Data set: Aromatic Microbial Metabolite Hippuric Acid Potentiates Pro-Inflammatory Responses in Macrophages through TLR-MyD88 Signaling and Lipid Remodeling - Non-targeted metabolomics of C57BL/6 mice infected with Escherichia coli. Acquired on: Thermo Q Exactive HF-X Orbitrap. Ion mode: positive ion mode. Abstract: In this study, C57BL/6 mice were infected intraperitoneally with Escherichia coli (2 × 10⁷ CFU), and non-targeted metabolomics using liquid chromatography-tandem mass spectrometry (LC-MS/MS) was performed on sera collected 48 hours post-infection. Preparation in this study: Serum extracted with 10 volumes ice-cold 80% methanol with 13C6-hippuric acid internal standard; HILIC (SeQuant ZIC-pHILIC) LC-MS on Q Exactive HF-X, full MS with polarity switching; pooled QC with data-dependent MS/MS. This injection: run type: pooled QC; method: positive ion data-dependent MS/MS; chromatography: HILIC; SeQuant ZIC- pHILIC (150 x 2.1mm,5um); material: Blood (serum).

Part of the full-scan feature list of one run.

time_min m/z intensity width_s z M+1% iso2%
5.17 139.1234 4.4e6 21 - - -
5.18 141.1139 3.9e6 12 - - -
5.18 113.1077 3.8e6 19 - - -
5.18 61.0428 4.1e5 6 - - -
5.19 74.0967 2.9e6 7 - - -
5.21 176.1139 3.0e6 4 - - -
5.21 118.0866 2.9e6 17 - - -
5.25 168.1235 5.0e6 9 - - -
5.26 149.0238 6.5e6 13 - - -
5.26 166.0729 3.9e5 11 - - -
5.28 151.0969 7.4e6 16 - - -
5.28 88.0760 5.3e6 21 - - -
5.28 141.1138 4.2e6 8 - - -
5.28 118.0866 3.3e6 5 - - -
5.28 74.0966 3.0e6 25 - - -
5.28 104.1073 2.2e6 10 - - -
5.28 61.0438 5.0e5 20 - - -
5.28 302.1252 4.8e5 18 - - -
5.29 130.0503 2.7e6 8 - - -
5.31 166.0811 5.2e5 11 - - -
5.32 175.1105 7.0e5 6 - - -
5.32 188.0686 5.6e5 4 - - -
5.33 198.0878 7.2e6 17 - - -
5.33 135.1020 7.1e6 22 - - -
5.35 168.1235 5.4e6 19 - - -
5.35 103.0545 3.8e6 8 - - -
5.35 203.1840 5.7e5 14 - - -
5.35 153.0663 4.8e5 17 - - -
5.35 496.3406 4.6e5 10 - - -
5.35 266.1520 3.2e5 12 - - -
5.36 195.1232 6.0e6 17 - - -
5.36 189.0874 5.9e6 6 - - -
5.36 130.0502 3.7e6 4 - - -
5.36 113.1076 3.2e6 5 - - -
5.36 166.0732 6.0e5 16 - - -
5.38 137.0812 1.0e6 31 - - -
5.38 120.0785 4.3e5 9 - - -
5.38 93.0702 3.3e5 23 - - -
5.39 149.0601 9.9e5 11 - - -
5.39 58.0655 6.1e5 23 - - -
5.40 141.1138 4.7e6 6 - - -
5.40 118.0866 4.0e6 7 - - -
5.40 107.0495 1.3e6 23 - - -
5.40 298.1150 4.8e5 21 - - -
5.40 261.1215 3.4e5 33 - - -
5.42 166.0908 1.4e6 20 - - -
5.42 169.2575 1.1e6 15 - - -
5.42 166.1036 4.3e5 10 - - -
5.42 331.1658 3.9e5 15 - - -
5.42 151.1445 3.6e5 15 - - -
5.43 88.0760 4.9e6 7 - - -
5.43 166.0832 1.5e6 12 - - -
5.43 160.2010 1.4e6 15 - - -
5.43 68.1297 1.1e6 26 - - -
5.43 122.0814 1.0e6 16 - - -
5.43 145.1057 6.0e5 28 - - -
5.44 84.1262 9.2e5 26 - - -
5.44 120.0785 4.6e5 7 - - -
5.44 86.1294 3.8e5 20 - - -
5.44 404.2188 3.1e5 19 - - -
5.46 104.0709 6.9e6 3 - - -
5.46 139.1234 4.3e6 9 - - -
5.46 175.1106 1.9e6 19 - - -
5.46 66.1156 8.3e5 25 - - -
5.46 61.0362 4.4e5 6 - - -
5.47 171.1132 6.8e6 7 - - -
5.47 103.0546 5.8e6 10 1 8 -
5.47 149.0602 1.4e6 16 - - -
5.47 118.0655 1.2e6 21 - - -
5.47 144.0812 7.4e5 21 - - -
5.47 210.0507 7.4e5 24 - - -
5.49 131.0495 1.5e6 20 - - -
5.49 84.0447 1.3e6 11 - - -
5.49 276.1811 3.6e5 24 - - -
5.50 151.0970 7.4e6 16 - - -
5.50 141.0662 2.2e6 41 - - -
5.50 166.0827 1.1e6 13 - - -
5.50 166.0946 4.1e5 7 - - -
5.51 130.0503 6.3e6 8 - - -
5.51 112.0509 4.3e6 5 - - -
5.51 199.0912 9.0e5 30 - - -
5.51 324.2174 8.5e5 56 - - -
5.51 128.1016 6.4e5 21 - - -
5.51 120.0846 4.7e5 4 - - -
5.51 313.1762 3.7e5 29 - - -
5.51 95.0495 3.5e5 11 - - -
5.54 194.0851 4.2e6 24 - - -
5.54 172.0608 9.1e5 23 - - -
5.54 110.0716 9.0e5 30 - - -
5.54 168.0934 7.3e5 16 - - -
5.54 111.0815 7.0e5 17 - - -
5.54 168.0910 5.1e5 18 - - -
5.54 169.1268 3.9e5 55 - - -
5.54 106.0866 3.1e5 25 - - -
5.55 114.0666 5.3e6 13 - - -
5.55 211.0695 2.4e6 21 - - -
5.55 166.0895 1.8e6 7 - - -
5.55 166.0916 8.0e5 3 - - -
5.55 354.1665 6.5e5 15 - - -
5.55 167.0839 4.9e5 18 - - -
5.55 166.1041 3.7e5 9 - - -
5.57 141.1139 5.1e6 13 - - -
5.57 113.1076 3.5e6 42 - - -
5.57 188.0687 1.2e6 17 - - -
5.57 250.0515 5.1e5 38 - - -
5.57 101.0713 4.3e5 53 - - -
5.58 149.0238 7.3e6 20 - - -
5.58 130.0503 6.9e6 12 - - -
5.58 139.1234 4.0e6 3 - - -
5.58 91.0546 1.9e6 14 - - -
5.58 166.0835 7.6e5 5 - - -
5.58 300.2023 5.2e5 94 - - -
5.59 105.0743 4.3e5 20 - - -
5.62 120.0838 4.1e5 11 - - -
5.64 220.1184 8.4e5 29 - - -
5.65 139.1234 4.0e6 3 - - -
5.65 121.0845 2.7e6 3 - - -
5.65 64.0161 5.4e5 35 - - -
5.66 88.0760 4.7e6 11 - - -
5.66 168.1235 4.6e6 71 - - -
5.68 141.1139 5.1e6 3 - - -
5.68 113.0542 6.3e5 14 - - -
5.68 61.0438 3.7e5 11 - - -
5.68 125.1076 3.4e5 30 - - -
5.69 228.0984 3.2e6 15 - - -
5.69 120.0906 6.1e5 7 - - -
5.69 118.0758 5.6e5 9 - - -
5.69 292.1508 3.7e5 36 - - -
5.70 194.0851 3.4e6 10 - - -
5.70 455.1892 9.1e5 11 1 19 -
5.72 74.0966 2.5e6 57 - - -
5.72 61.0409 6.7e5 6 - - -
5.72 155.1070 4.1e5 44 - - -
5.74 229.1018 3.0e5 15 - - -
5.76 118.0761 7.2e5 5 - - -
5.76 276.1018 4.8e5 19 - - -
5.76 142.1173 3.7e5 42 - - -
5.76 120.0658 3.2e5 19 - - -
5.77 76.0759 6.3e6 16 - - -
5.77 174.1129 5.4e5 12 - - -
5.77 84.0811 4.8e5 13 - - -
5.78 149.0237 6.9e6 8 - - -
5.78 235.1375 3.4e5 13 - - -
5.80 464.3743 6.9e5 53 - - -
5.80 126.0665 4.9e5 20 - - -
5.80 133.0863 4.9e5 66 - - -
5.80 233.1137 4.2e5 43 - - -
5.80 332.2799 3.0e5 21 - - -
5.80 173.1653 3.0e5 12 - - -
5.81 118.0841 4.6e6 4 1 7 -
5.81 139.1233 4.0e6 24 - - -
5.81 118.0956 1.5e6 9 - - -
5.81 131.0536 5.5e5 22 - - -
5.81 152.1002 5.0e5 80 - - -
5.81 179.0052 4.8e5 16 - - -
5.81 172.0972 4.4e5 44 - - -
5.84 235.1487 6.8e5 19 - - -
5.85 118.0757 2.5e6 6 - - -
5.85 220.1183 1.1e6 9 - - -
5.87 263.1686 3.2e5 15 - - -
5.88 204.1384 3.7e5 3 - - -
5.89 143.0819 3.6e5 51 - - -
5.89 95.0858 3.5e5 54 - - -
5.89 339.3456 3.5e5 11 - - -
5.90 236.1133 5.1e5 38 - - -
5.90 114.0553 3.8e5 43 - - -
5.90 169.1226 3.7e5 11 - - -
5.92 234.1453 5.5e6 36 - - -
5.92 118.0932 1.6e6 6 - - -
5.92 190.0908 1.4e6 38 - - -
5.92 129.0662 1.4e6 45 - - -
5.92 419.3162 7.3e5 83 - - -
5.92 326.3786 6.4e5 44 - - -
5.92 276.1962 4.6e5 10 - - -
5.93 399.2513 4.3e5 50 - - -
5.93 102.0552 4.0e5 31 - - -
5.93 59.0495 3.3e5 17 - - -
5.93 89.0792 3.2e5 10 - - -
5.93 127.1121 3.0e5 48 - - -
5.94 118.0838 6.8e6 8 - - -
5.94 213.0989 2.5e6 41 1 14 -
5.94 262.1653 2.2e6 21 - - -
5.94 123.0556 4.4e5 48 - - -
5.94 152.0710 3.2e5 18 - - -
5.96 206.1276 3.2e6 13 - - -
5.96 84.0447 2.3e6 38 - - -
5.96 241.1551 1.4e6 95 - - -
5.96 171.0768 7.5e5 18 - - -
5.96 174.1129 6.0e5 16 - - -
5.96 116.0710 3.9e5 28 - - -
5.97 85.0286 7.6e6 9 - - -
5.97 118.0972 3.9e6 4 1 8 -
5.97 172.0608 1.4e6 21 - - -
5.97 111.0556 4.9e5 74 - - -
5.98 118.0655 6.4e5 17 - - -
5.99 118.0787 2.6e6 8 - - -
5.99 204.1056 8.4e5 15 - - -
5.99 285.2007 5.3e5 40 - - -
6.01 118.0761 4.6e6 8 - - -
6.01 118.0964 3.7e6 3 1 8 -
